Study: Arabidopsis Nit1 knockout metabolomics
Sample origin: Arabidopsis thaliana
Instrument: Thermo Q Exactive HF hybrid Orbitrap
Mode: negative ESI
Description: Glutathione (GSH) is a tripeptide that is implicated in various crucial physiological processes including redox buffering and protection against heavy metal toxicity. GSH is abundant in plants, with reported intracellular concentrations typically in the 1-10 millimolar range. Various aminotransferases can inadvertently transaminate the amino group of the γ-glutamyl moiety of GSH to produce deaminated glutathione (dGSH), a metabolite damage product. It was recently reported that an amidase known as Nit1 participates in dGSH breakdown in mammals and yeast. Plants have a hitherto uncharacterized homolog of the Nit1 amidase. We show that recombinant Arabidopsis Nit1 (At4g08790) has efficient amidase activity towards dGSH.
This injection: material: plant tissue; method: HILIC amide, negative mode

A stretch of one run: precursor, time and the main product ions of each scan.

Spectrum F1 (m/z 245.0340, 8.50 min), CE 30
78.958[21%]
94.980[3%]
152.995[100%]
171.006[41%]

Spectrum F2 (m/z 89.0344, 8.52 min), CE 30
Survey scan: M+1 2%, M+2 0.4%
72.008[100%]
89.034[20%]

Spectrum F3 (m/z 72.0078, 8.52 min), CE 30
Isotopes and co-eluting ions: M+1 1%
52.664[2%]
55.829[1%]
72.008[100%]

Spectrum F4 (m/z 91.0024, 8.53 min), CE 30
65.636[13%]
74.012[100%]

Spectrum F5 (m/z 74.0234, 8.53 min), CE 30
74.023[100%]

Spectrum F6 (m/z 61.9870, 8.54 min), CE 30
61.987[100%]

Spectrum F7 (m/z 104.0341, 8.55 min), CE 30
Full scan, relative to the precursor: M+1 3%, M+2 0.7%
72.008[53%]
74.023[100%]
104.034[35%]

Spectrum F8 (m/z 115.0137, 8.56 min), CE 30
71.013[100%]
72.008[13%]

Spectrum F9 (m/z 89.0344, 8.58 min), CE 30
60.992[3%]
72.008[100%]
89.034[19%]

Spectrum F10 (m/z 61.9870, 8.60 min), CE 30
61.987[100%]

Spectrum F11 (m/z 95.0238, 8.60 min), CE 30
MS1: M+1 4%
75.155[26%]
85.417[21%]
95.024[100%]

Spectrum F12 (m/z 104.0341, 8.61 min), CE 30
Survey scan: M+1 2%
72.008[51%]
74.023[100%]
104.034[34%]

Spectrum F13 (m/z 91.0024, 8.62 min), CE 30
53.477[94%]
54.216[98%]
55.851[88%]
59.359[97%]
61.833[97%]
65.622[98%]
69.367[99%]
84.233[95%]
85.563[94%]
87.848[100%]

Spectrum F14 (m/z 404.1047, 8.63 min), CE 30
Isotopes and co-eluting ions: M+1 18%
61.987[100%]
312.017[6%]

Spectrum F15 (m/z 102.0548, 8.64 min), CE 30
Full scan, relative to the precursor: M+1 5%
69.866[1%]
102.055[100%]

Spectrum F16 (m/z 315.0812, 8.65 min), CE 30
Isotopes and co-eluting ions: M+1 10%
102.055[9%]
128.034[14%]
146.045[100%]
168.027[30%]
315.081[6%]

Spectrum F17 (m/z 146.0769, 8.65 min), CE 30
102.055[100%]
128.034[45%]

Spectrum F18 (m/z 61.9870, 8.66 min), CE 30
61.987[100%]

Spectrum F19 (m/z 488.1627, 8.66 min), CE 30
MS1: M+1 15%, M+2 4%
102.055[13%]
128.034[16%]
146.045[100%]

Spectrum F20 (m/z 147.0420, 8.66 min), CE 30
102.055[24%]
103.058[100%]
129.038[50%]

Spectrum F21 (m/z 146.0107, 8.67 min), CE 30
102.055[100%]
128.034[49%]

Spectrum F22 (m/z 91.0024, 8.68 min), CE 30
58.447[93%]
60.236[100%]

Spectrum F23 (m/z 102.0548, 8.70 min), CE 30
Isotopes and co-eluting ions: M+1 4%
51.548[2%]
65.435[2%]
68.654[2%]
82.246[2%]
83.671[2%]
102.055[100%]

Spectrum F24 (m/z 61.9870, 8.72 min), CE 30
61.987[100%]

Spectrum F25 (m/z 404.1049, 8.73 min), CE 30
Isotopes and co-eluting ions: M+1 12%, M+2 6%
61.987[100%]

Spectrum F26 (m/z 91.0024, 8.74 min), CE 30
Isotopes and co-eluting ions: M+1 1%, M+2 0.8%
56.030[100%]

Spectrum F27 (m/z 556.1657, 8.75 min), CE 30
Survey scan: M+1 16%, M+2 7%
78.958[5%]
140.011[17%]
152.995[5%]
214.048[100%]

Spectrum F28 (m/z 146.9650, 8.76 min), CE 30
59.012[3%]
61.987[100%]
84.979[2%]
85.028[11%]
87.007[13%]
103.058[9%]
129.038[2%]

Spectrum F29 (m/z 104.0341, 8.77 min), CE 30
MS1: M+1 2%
72.008[56%]
74.023[100%]
88.925[4%]
104.034[28%]

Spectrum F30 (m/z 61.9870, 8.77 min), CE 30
61.987[100%]

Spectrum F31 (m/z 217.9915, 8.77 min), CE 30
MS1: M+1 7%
71.013[3%]
96.044[3%]
115.003[21%]
128.035[2%]
133.013[100%]

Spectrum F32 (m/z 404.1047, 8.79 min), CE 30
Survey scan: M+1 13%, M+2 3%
61.987[100%]

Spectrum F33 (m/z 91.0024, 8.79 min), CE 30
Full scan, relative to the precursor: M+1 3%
53.957[78%]
55.965[70%]
63.044[100%]
67.901[70%]
69.918[68%]
70.913[62%]
71.999[63%]
72.964[74%]
73.020[69%]
73.978[77%]
74.002[67%]
77.108[66%]
80.888[72%]
82.057[74%]

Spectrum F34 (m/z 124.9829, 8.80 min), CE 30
61.987[100%]

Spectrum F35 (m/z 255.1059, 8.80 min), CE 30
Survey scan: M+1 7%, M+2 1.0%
61.987[100%]
124.983[3%]

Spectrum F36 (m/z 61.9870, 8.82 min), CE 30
61.987[100%]

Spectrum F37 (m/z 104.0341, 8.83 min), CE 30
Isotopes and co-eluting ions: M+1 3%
72.008[50%]
74.023[100%]
104.034[34%]

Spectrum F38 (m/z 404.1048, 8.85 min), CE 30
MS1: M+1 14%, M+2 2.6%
61.987[100%]

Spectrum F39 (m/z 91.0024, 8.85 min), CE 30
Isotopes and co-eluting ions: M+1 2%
58.274[100%]

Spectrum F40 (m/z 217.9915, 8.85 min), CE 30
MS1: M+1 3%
71.013[4%]
115.003[20%]
133.013[100%]

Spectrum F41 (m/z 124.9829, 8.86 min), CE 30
61.987[100%]

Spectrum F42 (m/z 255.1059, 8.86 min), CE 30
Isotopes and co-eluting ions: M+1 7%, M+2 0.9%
61.987[100%]
124.983[2%]

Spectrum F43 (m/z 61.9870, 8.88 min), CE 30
61.987[100%]

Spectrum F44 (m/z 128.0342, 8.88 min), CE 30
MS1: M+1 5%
51.040[2%]
65.355[2%]
102.807[2%]
104.159[2%]
128.034[100%]

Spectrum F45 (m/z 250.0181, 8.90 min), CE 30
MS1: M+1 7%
61.987[4%]
75.007[12%]
88.039[4%]
129.019[4%]
147.029[4%]
165.040[100%]
250.018[6%]

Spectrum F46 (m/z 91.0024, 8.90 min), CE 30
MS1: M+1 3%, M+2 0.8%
50.458[90%]
57.491[100%]
73.222[100%]
84.186[96%]

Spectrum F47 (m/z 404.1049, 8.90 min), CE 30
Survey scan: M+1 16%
61.987[100%]

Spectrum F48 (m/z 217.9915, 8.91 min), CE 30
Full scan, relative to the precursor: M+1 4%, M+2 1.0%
61.987[3%]
71.013[4%]
115.003[22%]
133.013[100%]

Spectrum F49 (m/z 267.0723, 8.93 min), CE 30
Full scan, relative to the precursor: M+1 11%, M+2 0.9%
57.033[2%]
59.013[13%]
71.013[17%]
72.992[1%]
75.007[9%]
85.028[17%]
87.008[8%]
89.023[6%]
95.013[5%]
99.007[5%]
101.023[1%]
103.002[2%]
113.023[42%]
115.002[1%]
117.018[2%]
129.018[2%]
175.024[2%]
205.071[1%]
207.050[2%]
249.061[5%]
267.073[100%]

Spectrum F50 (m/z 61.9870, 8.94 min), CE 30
61.987[100%]

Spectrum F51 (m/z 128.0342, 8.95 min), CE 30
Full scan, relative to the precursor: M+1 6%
60.797[2%]
67.313[2%]
71.266[2%]
96.311[2%]
99.894[2%]
128.034[100%]

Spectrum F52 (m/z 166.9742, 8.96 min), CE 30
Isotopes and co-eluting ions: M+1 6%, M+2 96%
75.008[2%]
77.012[3%]
78.958[100%]

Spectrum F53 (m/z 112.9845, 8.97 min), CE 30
70.611[100%]
87.822[94%]

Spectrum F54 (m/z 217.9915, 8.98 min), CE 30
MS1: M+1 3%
71.013[4%]
115.003[24%]
133.013[100%]

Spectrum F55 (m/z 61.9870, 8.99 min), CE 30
61.987[100%]

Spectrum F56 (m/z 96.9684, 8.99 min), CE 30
78.958[100%]
96.968[12%]

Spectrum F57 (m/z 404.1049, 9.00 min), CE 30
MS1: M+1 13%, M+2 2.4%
61.987[100%]

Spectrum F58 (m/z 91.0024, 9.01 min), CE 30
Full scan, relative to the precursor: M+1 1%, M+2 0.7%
50.345[86%]
59.588[78%]
77.865[100%]

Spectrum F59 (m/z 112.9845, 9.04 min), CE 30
50.049[27%]
68.918[27%]
68.994[28%]
96.008[100%]

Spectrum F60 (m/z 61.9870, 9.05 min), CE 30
61.987[100%]

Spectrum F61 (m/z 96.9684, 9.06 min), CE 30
78.958[100%]
96.969[12%]

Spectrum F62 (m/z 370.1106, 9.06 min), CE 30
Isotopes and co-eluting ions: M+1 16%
61.987[17%]
101.023[4%]
128.035[2%]
145.061[100%]
217.083[33%]
307.115[10%]

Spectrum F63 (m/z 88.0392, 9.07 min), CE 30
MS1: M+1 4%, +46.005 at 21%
70.973[1%]
88.039[100%]
